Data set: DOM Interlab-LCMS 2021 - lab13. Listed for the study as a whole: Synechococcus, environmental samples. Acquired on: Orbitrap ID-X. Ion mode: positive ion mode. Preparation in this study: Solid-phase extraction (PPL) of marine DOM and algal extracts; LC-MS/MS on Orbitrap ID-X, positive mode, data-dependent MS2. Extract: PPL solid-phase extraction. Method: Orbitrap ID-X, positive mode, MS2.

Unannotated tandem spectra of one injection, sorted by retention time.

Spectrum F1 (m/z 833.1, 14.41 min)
# DOMINANT
221.3 / 239.3 / 285.3 / 299.4 / 355.4 / 356.4 / 359.4
# INTERMEDIATE
149.2 / 167.2 / 173.5 / 173.5 / 225.3 / 281.3 / 300.4 / 415.4 / 429.5 / 504.6 / 590.1

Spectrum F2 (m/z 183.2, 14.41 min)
# DOMINANT
60.0 / 101.1 / 114.1 / 119.1 / 142.1
# INTERMEDIATE
57.0 / 73.0 / 86.6 / 98.1 / 132.1 / 146.9 / 146.9 / 155.1 / 173.5
# MINOR
52.5 / 84.8 / 126.7 / 160.1

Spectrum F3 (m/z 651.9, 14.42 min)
# DOMINANT
564.8 / 565.8 / 651.9
# INTERMEDIATE
491.7 / 492.7 / 577.8 / 591.8
# MINOR
173.5 / 505.8 / 549.8 / 578.8 / 579.9 / 592.9 / 623.9

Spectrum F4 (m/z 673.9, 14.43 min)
# DOMINANT
173.5 / 673.9
# INTERMEDIATE
89.1 / 133.2 / 173.5 / 459.7 / 460.7 / 586.8 / 598.8 / 599.8 / 614.9 / 615.9 / 630.8 / 674.1 / 674.2
# MINOR
597.8 / 613.9 / 641.9

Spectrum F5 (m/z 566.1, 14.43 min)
# DOMINANT
281.6 / 282.6 / 283.6 / 299.6 / 309.6 / 310.6 / 311.6 / 327.7 / 566.1
# INTERMEDIATE
300.6 / 328.7
# MINOR
146.8 / 146.9 / 173.5 / 327.6 / 548.1 / 565.8 / 566.0

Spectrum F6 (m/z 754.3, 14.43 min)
# DOMINANT
173.5 / 497.8 / 754.3
# INTERMEDIATE
498.8
# MINOR
107.4 / 118.9 / 157.2 / 159.5 / 169.6 / 205.4 / 268.3 / 277.5 / 281.3 / 297.2 / 319.5 / 323.4 / 413.0 / 676.1

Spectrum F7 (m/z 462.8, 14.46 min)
# DOMINANT
173.5 / 229.4
# INTERMEDIATE
97.2 / 125.2 / 179.3 / 230.4 / 259.4 / 462.8
# MINOR
83.6 / 89.5 / 109.3 / 111.8 / 141.0 / 181.3 / 233.4 / 347.5 / 418.6 / 432.9

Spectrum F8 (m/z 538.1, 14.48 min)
# DOMINANT
281.6 / 282.6 / 283.6 / 299.6 / 538.1
# INTERMEDIATE
300.6

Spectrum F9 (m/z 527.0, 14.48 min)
# DOMINANT
89.1 / 133.2 / 177.3 / 327.5 / 328.5
# INTERMEDIATE
173.5 / 527.0
# MINOR
87.1 / 90.2 / 130.2 / 134.2 / 221.4 / 239.4 / 283.5 / 509.9 / 510.9

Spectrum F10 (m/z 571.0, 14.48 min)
# DOMINANT
89.1 / 133.2 / 177.3 / 371.6 / 372.6 / 571.0
# INTERMEDIATE
87.1 / 134.2 / 283.5 / 327.5
# MINOR
109.2 / 130.2 / 146.8 / 146.9 / 161.2 / 178.3 / 554.0 / 555.0

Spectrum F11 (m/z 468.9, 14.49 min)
# DOMINANT
89.1 / 133.2 / 283.5
# INTERMEDIATE
173.5 / 177.3 / 239.4 / 284.5 / 451.8 / 468.9
# MINOR
87.1 / 130.2 / 134.2 / 173.5 / 195.3 / 452.8

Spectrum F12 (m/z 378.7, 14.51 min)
# DOMINANT
71.2 / 85.2 / 285.6
# INTERMEDIATE
72.2 / 89.1 / 99.2 / 117.2 / 151.2 / 169.4 / 173.5 / 173.5 / 227.5 / 361.7
# MINOR
97.2 / 111.2 / 195.3 / 338.7 / 362.7

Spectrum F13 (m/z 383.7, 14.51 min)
# DOMINANT
383.7
# INTERMEDIATE
173.5 / 338.7
# MINOR
69.1 / 83.2 / 89.1 / 94.8 / 95.2 / 99.2 / 100.2 / 135.3 / 143.9 / 173.5 / 303.6 / 321.6 / 343.5 / 367.6 / 383.7

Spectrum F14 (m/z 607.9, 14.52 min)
# DOMINANT
607.9
# INTERMEDIATE
547.8 / 548.8
# MINOR
173.5 / 447.7 / 459.7 / 460.7 / 461.7 / 462.7 / 519.8 / 520.8 / 575.8 / 579.9 / 608.0

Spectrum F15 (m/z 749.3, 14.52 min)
# DOMINANT
173.5 / 313.6 / 314.6 / 553.1
# INTERMEDIATE
173.5 / 283.5 / 315.6 / 439.7 / 512.5 / 552.1 / 554.1 / 671.4
# MINOR
103.9 / 122.5 / 130.8 / 151.4 / 196.0 / 219.5

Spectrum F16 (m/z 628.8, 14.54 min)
# DOMINANT
114.2 / 223.3 / 285.3 / 299.4 / 355.4 / 356.4 / 371.5 / 372.5
# INTERMEDIATE
91.1 / 225.3 / 297.4 / 300.4 / 359.4 / 360.4 / 373.5 / 429.5 / 430.5 / 445.6

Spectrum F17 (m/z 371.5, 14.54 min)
# DOMINANT
73.1 / 91.1 / 114.2 / 173.5 / 173.5 / 285.3 / 355.4
# INTERMEDIATE
164.7 / 269.2 / 273.3 / 286.3 / 299.4 / 303.3 / 333.7 / 344.6 / 355.4 / 356.4 / 371.6

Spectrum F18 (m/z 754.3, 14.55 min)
# DOMINANT
497.8 / 754.3
# INTERMEDIATE
498.8
# MINOR
146.9 / 146.9 / 161.1 / 173.5 / 173.5 / 181.9 / 218.1 / 239.5 / 313.6 / 363.7 / 377.4 / 452.9 / 497.1 / 624.5 / 734.9

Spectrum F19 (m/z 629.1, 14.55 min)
# DOMINANT
114.2 / 223.3 / 285.3 / 299.4 / 300.4 / 355.4 / 356.4 / 359.4 / 360.4 / 371.5 / 372.5
# INTERMEDIATE
91.1 / 224.3 / 225.3 / 286.3 / 297.4 / 430.5 / 446.6

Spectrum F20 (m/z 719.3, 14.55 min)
# DOMINANT
284.6 / 511.0 / 512.0 / 529.0 / 530.0
# INTERMEDIATE
173.5 / 244.5 / 266.5 / 493.0
# MINOR
95.2 / 109.2 / 267.6 / 285.6 / 494.0 / 701.2

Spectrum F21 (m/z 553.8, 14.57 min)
# DOMINANT
553.8
# INTERMEDIATE
173.5
# MINOR
85.2 / 89.1 / 112.7 / 131.5 / 133.2 / 177.3 / 219.1 / 276.4 / 327.5 / 449.2 / 465.7 / 480.7 / 503.7 / 521.8 / 524.8 / 538.0

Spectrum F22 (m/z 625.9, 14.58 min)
# DOMINANT
173.5 / 593.9 / 594.9 / 625.9
# INTERMEDIATE
491.7 / 565.8
# MINOR
78.3 / 86.0 / 94.4 / 111.3 / 173.5 / 315.2 / 423.4 / 492.7 / 502.7 / 506.8 / 539.2 / 566.8

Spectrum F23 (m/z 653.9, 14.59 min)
# DOMINANT
173.5 / 635.9 / 653.9
# INTERMEDIATE
283.5 / 560.8 / 575.8 / 576.8 / 588.8 / 603.9 / 604.9 / 636.9
# MINOR
436.3 / 551.8 / 552.8 / 561.8 / 562.1 / 579.8 / 589.8

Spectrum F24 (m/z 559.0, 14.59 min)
# DOMINANT
81.2 / 83.2 / 89.1 / 97.2 / 109.2 / 133.2 / 173.5 / 173.6 / 187.3 / 201.3 / 259.5 / 277.5 / 278.5 / 291.5 / 309.5 / 323.6 / 324.3 / 411.7

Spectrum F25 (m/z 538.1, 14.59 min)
# DOMINANT
281.6 / 282.6 / 283.6 / 299.6 / 538.1
# INTERMEDIATE
300.6
# MINOR
173.5

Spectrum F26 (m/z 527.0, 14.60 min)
# DOMINANT
89.1 / 133.2 / 327.5 / 328.5
# INTERMEDIATE
173.5 / 173.5 / 177.3 / 239.4 / 283.5 / 509.9 / 527.0
# MINOR
85.2 / 87.1 / 90.2 / 134.2 / 183.4 / 221.4 / 510.9

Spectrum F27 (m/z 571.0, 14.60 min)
# DOMINANT
89.1 / 133.2 / 177.3 / 371.6 / 372.6 / 571.0
# INTERMEDIATE
87.1 / 90.2 / 134.2 / 221.4 / 327.5
# MINOR
95.2 / 130.2 / 173.5 / 178.3 / 283.5 / 554.0 / 555.0

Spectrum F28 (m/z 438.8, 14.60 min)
# DOMINANT
89.1 / 133.2 / 239.4
# INTERMEDIATE
130.2 / 151.2 / 173.5 / 177.3 / 240.4 / 421.8
# MINOR
134.2 / 195.3 / 375.7

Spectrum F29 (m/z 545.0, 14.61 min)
# DOMINANT
83.2 / 187.3 / 277.5 / 278.5 / 291.5 / 309.5 / 310.6
# INTERMEDIATE
81.2 / 109.2 / 113.2 / 115.2 / 119.2 / 137.2 / 155.3 / 201.3 / 259.5 / 395.7 / 495.9

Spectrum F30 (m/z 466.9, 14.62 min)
# DOMINANT
89.1 / 133.2 / 173.5 / 239.4 / 449.8 / 450.8
# INTERMEDIATE
71.2 / 81.2 / 85.2 / 95.2 / 117.2 / 130.2 / 151.2 / 173.5 / 177.3 / 346.7 / 406.7 / 466.9

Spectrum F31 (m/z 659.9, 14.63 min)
# DOMINANT
89.1 / 133.2 / 659.9
# INTERMEDIATE
173.5 / 173.5 / 177.3 / 459.7 / 460.7 / 628.9 / 629.9 / 660.2
# MINOR
80.9 / 86.6 / 243.7 / 509.7 / 527.7 / 542.8 / 581.7

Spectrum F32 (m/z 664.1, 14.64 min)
# DOMINANT
439.6 / 495.8 / 496.8 / 551.9 / 552.9 / 608.0 / 664.1
# INTERMEDIATE
173.5 / 173.5 / 383.5 / 440.6 / 609.0
# MINOR
89.1 / 89.2 / 146.8 / 185.8 / 312.0 / 330.2

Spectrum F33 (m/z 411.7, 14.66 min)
# DOMINANT
69.1 / 173.3 / 191.3 / 393.7 / 411.7
# INTERMEDIATE
81.2 / 83.2 / 89.1 / 109.2 / 156.3 / 173.3 / 173.5 / 173.5 / 175.3 / 213.3 / 215.4 / 282.6 / 394.7

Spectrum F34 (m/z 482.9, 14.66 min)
# DOMINANT
89.1 / 133.2 / 283.5
# INTERMEDIATE
130.2 / 177.3 / 284.5 / 465.8 / 482.9
# MINOR
173.5 / 195.3 / 239.4 / 466.8

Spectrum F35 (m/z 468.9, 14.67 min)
# DOMINANT
89.1 / 133.2 / 177.3 / 283.5
# INTERMEDIATE
173.5 / 239.4 / 284.5 / 451.8 / 468.9
# MINOR
71.2 / 90.2 / 134.2 / 170.8 / 173.5 / 195.3 / 452.8

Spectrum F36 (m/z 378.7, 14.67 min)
# DOMINANT
71.2 / 89.1 / 133.2 / 151.2 / 173.5 / 361.7
# INTERMEDIATE
69.1 / 85.2 / 107.2 / 130.2 / 173.5 / 195.3 / 200.5 / 338.7 / 362.7
# MINOR
106.1 / 125.4 / 347.5

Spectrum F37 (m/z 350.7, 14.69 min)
# DOMINANT
89.1 / 151.2 / 173.5
# INTERMEDIATE
130.2 / 133.2
# MINOR
60.8 / 64.9 / 76.0 / 77.8 / 90.1 / 108.9 / 153.6 / 173.0 / 228.7 / 293.5 / 323.2 / 333.6

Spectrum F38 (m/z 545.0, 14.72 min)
# DOMINANT
277.5 / 278.5 / 291.5 / 309.5 / 310.6
# INTERMEDIATE
81.2 / 95.2 / 109.2 / 121.2 / 139.2 / 151.3 / 165.3 / 173.5 / 259.5 / 331.6 / 363.6 / 395.7 / 495.9

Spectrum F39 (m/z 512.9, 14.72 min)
# DOMINANT
89.1 / 133.2 / 177.3 / 327.5
# INTERMEDIATE
87.1 / 134.2 / 173.5 / 173.5 / 283.5 / 328.5 / 495.9 / 496.9 / 512.9
# MINOR
90.2 / 178.3 / 221.4 / 239.4 / 301.6

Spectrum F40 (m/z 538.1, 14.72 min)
# DOMINANT
281.6 / 282.6 / 283.6 / 299.6 / 538.1
# INTERMEDIATE
300.6
# MINOR
173.5

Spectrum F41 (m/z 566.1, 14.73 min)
# DOMINANT
281.6 / 282.6 / 283.6 / 299.6 / 309.6 / 310.6 / 311.6 / 327.7 / 566.1
# INTERMEDIATE
300.6 / 328.7
# MINOR
173.5 / 173.5 / 566.0

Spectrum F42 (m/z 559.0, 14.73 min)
# DOMINANT
83.2 / 89.1 / 95.2 / 109.2 / 123.2 / 133.2 / 133.2 / 146.9 / 173.5 / 187.3 / 203.3 / 263.5 / 277.5 / 291.5 / 309.5 / 323.6
# INTERMEDIATE
146.8 / 278.5

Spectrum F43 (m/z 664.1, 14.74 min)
# DOMINANT
439.6 / 455.9 / 495.8 / 496.8 / 551.9 / 552.9 / 608.0 / 609.0 / 664.1
# INTERMEDIATE
173.5 / 173.5 / 227.4 / 327.4 / 383.5 / 440.6 / 454.9 / 473.9
# MINOR
472.9

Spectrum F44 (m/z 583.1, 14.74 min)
# DOMINANT
90.1 / 340.6 / 341.6 / 358.7
# INTERMEDIATE
95.2 / 97.2 / 109.2 / 123.2 / 135.3 / 173.5 / 251.5 / 280.5 / 281.6 / 282.6 / 299.6 / 359.7 / 538.1 / 539.1

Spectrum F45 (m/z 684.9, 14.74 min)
# DOMINANT
173.5 / 359.4 / 429.5 / 685.1
# INTERMEDIATE
91.1 / 114.2 / 167.2 / 173.5 / 239.3 / 285.3 / 339.6 / 355.4 / 430.5 / 684.9
# MINOR
109.2 / 225.3 / 360.4 / 685.1

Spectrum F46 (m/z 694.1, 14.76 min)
# DOMINANT
117.2 / 309.6 / 311.6 / 608.0 / 664.1 / 694.1
# INTERMEDIATE
115.2 / 123.4 / 173.5 / 175.3 / 211.3 / 233.4 / 334.1 / 437.6 / 439.6 / 495.8 / 505.9 / 551.9

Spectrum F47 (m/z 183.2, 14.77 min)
# DOMINANT
60.0 / 101.1 / 114.1 / 119.1 / 142.1
# INTERMEDIATE
57.0 / 73.0 / 132.1 / 142.1 / 155.1 / 173.5 / 173.5 / 183.4
# MINOR
52.0 / 83.1 / 91.0 / 122.4 / 155.0

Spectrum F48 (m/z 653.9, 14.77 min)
# DOMINANT
535.8 / 579.8 / 580.8 / 594.9 / 653.9
# INTERMEDIATE
465.7 / 480.7 / 503.7 / 536.8 / 595.9 / 621.9 / 622.9
# MINOR
466.7 / 481.7 / 504.7 / 551.8 / 561.8 / 593.9

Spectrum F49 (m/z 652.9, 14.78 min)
# DOMINANT
535.8 / 579.8 / 593.9 / 594.9 / 621.9
# INTERMEDIATE
465.7 / 480.7 / 503.7 / 561.8
# MINOR
479.7 / 491.7 / 551.8 / 566.8

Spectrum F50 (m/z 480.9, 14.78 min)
# DOMINANT
71.2 / 85.2 / 103.2 / 173.5 / 227.5 / 285.6 / 463.9 / 464.9
# INTERMEDIATE
89.1 / 97.2 / 99.2 / 117.2 / 161.3 / 169.4 / 173.5 / 219.4 / 237.4 / 271.5

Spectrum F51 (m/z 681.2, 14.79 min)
# DOMINANT
439.6 / 495.8 / 496.8 / 551.9 / 552.9 / 608.0 / 609.0 / 664.1 / 665.1
# INTERMEDIATE
173.5 / 383.5 / 440.6
# MINOR
495.7 / 495.8

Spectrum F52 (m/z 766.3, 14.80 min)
# DOMINANT
173.5 / 766.3
# INTERMEDIATE
497.8 / 509.8
# MINOR
160.0 / 161.5 / 197.3 / 228.5 / 235.3 / 262.4 / 291.2 / 456.5 / 481.0 / 516.8 / 547.5 / 572.6 / 609.9 / 726.8

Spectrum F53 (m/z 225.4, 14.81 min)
# DOMINANT
117.1 / 118.1 / 140.1 / 141.1 / 162.1 / 185.2 / 225.4
# INTERMEDIATE
99.1 / 100.1 / 100.2 / 114.1 / 144.1 / 173.5 / 173.5
# MINOR
59.0 / 153.3 / 173.5 / 173.5

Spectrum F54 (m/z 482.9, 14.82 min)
# DOMINANT
89.1 / 133.2 / 283.5
# INTERMEDIATE
130.2 / 173.5 / 177.3 / 284.5 / 465.8 / 482.9
# MINOR
90.2 / 134.2 / 195.3 / 221.4 / 239.4 / 466.8

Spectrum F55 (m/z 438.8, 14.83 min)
# DOMINANT
89.1 / 133.2 / 239.4
# INTERMEDIATE
177.3 / 240.4 / 421.8
# MINOR
151.2 / 173.5 / 195.3 / 357.5

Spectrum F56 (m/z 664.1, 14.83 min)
# DOMINANT
439.6 / 495.8 / 496.8 / 551.9 / 552.9 / 608.0 / 609.0 / 664.1
# INTERMEDIATE
383.5 / 440.6
# MINOR
173.5 / 327.4 / 384.5

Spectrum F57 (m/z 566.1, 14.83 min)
# DOMINANT
281.6 / 282.6 / 283.6 / 299.6 / 309.6 / 310.6 / 311.6 / 327.7 / 566.1
# INTERMEDIATE
173.5 / 300.6 / 328.7
# MINOR
173.5 / 566.0

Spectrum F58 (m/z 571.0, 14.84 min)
# DOMINANT
89.1 / 133.2 / 177.3 / 371.6 / 372.6 / 571.0
# INTERMEDIATE
134.2 / 283.5
# MINOR
90.2 / 130.2 / 146.8 / 146.9 / 173.5 / 178.3 / 239.4 / 413.2 / 456.6 / 554.0

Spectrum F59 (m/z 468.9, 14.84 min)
# DOMINANT
89.1 / 133.2 / 283.5
# INTERMEDIATE
130.2 / 173.5 / 177.3 / 195.3 / 239.4 / 284.5 / 451.8
# MINOR
69.1 / 71.2 / 90.2 / 134.2 / 343.5 / 427.6 / 452.8 / 468.9

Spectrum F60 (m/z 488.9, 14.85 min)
# DOMINANT
125.2 / 185.3 / 203.3 / 253.5 / 271.5 / 285.5
# INTERMEDIATE
95.2 / 97.2 / 109.2 / 173.5 / 187.3 / 204.3 / 217.4 / 235.4 / 267.5 / 286.5
# MINOR
76.1 / 421.8

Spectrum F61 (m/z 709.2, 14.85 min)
# DOMINANT
173.5 / 439.6 / 495.8 / 496.8 / 551.9 / 552.9 / 608.0 / 609.0 / 664.1 / 665.1 / 709.2
# INTERMEDIATE
383.5 / 440.6
# MINOR
119.4 / 173.5 / 269.3 / 446.1 / 610.0

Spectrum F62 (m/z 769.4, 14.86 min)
# DOMINANT
173.5 / 467.8
# INTERMEDIATE
109.2 / 130.3 / 152.6 / 173.5 / 196.5 / 225.9 / 308.6 / 319.2 / 351.3 / 468.8 / 495.9 / 496.9 / 580.1 / 644.8
# MINOR
101.4 / 111.4

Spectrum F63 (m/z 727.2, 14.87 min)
# DOMINANT
173.5 / 551.0 / 686.1 / 687.1 / 727.2
# INTERMEDIATE
552.0 / 581.8 / 727.3
# MINOR
99.0 / 111.8 / 126.6 / 127.8 / 146.1 / 264.8 / 443.0 / 473.4 / 605.7 / 727.2

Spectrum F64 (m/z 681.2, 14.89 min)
# DOMINANT
439.6 / 495.8 / 496.8 / 551.9 / 552.9 / 608.0 / 609.0 / 664.1 / 665.1
# INTERMEDIATE
173.5 / 383.5 / 440.6
# MINOR
384.5

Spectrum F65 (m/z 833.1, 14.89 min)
# DOMINANT
173.5 / 221.3 / 239.3 / 285.3 / 299.4 / 300.4 / 355.4 / 356.4 / 357.4 / 359.4 / 590.1
# INTERMEDIATE
149.2 / 281.3 / 301.4 / 351.6 / 360.4 / 415.4 / 766.3

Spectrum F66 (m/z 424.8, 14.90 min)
# DOMINANT
89.1 / 133.2 / 239.4 / 343.5 / 384.5
# INTERMEDIATE
130.2 / 144.2 / 173.5 / 177.3 / 195.3 / 240.4 / 407.7 / 424.8
# MINOR
71.2 / 134.2 / 151.2 / 408.7 / 424.6

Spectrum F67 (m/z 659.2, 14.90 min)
# DOMINANT
89.1 / 133.2 / 173.5 / 177.3 / 459.7 / 460.7 / 659.2
# INTERMEDIATE
199.8 / 309.5 / 367.7 / 490.9 / 517.1 / 521.5 / 584.8 / 617.0 / 618.9
# MINOR
97.2 / 603.0

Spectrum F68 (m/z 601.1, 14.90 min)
# DOMINANT
89.1 / 133.2 / 415.7 / 601.1
# INTERMEDIATE
95.2 / 141.7 / 146.8 / 146.9 / 173.5 / 177.3 / 227.4 / 309.6 / 371.6 / 371.8 / 416.7 / 560.1 / 584.0
# MINOR
120.0

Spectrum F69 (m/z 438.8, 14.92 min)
# DOMINANT
89.1 / 133.2 / 239.4
# INTERMEDIATE
177.3 / 240.4 / 421.8
# MINOR
71.2 / 130.2 / 134.2 / 151.2 / 173.5 / 173.5 / 195.3 / 357.5

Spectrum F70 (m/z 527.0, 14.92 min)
# DOMINANT
89.1 / 133.2 / 327.5
# INTERMEDIATE
134.2 / 173.5 / 173.5 / 177.3 / 328.5 / 527.0
# MINOR
87.1 / 90.2 / 130.2 / 178.3 / 221.4 / 239.4 / 283.5 / 509.9 / 510.9

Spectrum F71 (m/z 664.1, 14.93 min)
# DOMINANT
439.6 / 495.8 / 496.8 / 551.9 / 552.9 / 608.0 / 609.0 / 664.1
# INTERMEDIATE
383.5 / 440.6
# MINOR
327.4 / 384.5

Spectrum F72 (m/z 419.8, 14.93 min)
# DOMINANT
71.2 / 85.2
# INTERMEDIATE
72.2 / 99.2 / 111.2 / 117.2 / 146.8 / 169.4 / 171.3 / 173.5 / 227.5 / 285.6 / 419.8
# MINOR
71.3 / 75.9 / 83.3 / 88.0 / 135.8

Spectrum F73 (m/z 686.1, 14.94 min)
# DOMINANT
173.5 / 686.1
# INTERMEDIATE
271.5
# MINOR
87.3 / 87.7 / 157.7 / 177.7 / 186.8 / 225.4 / 256.6 / 257.8 / 265.5 / 289.0 / 297.5 / 334.0

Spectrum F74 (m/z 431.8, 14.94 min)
# DOMINANT
148.2 / 165.3 / 309.6 / 431.8
# INTERMEDIATE
105.1 / 147.2 / 149.2 / 173.5 / 309.6 / 310.6 / 310.6
# MINOR
83.7 / 98.8 / 100.6 / 166.3 / 173.5 / 236.2 / 311.6
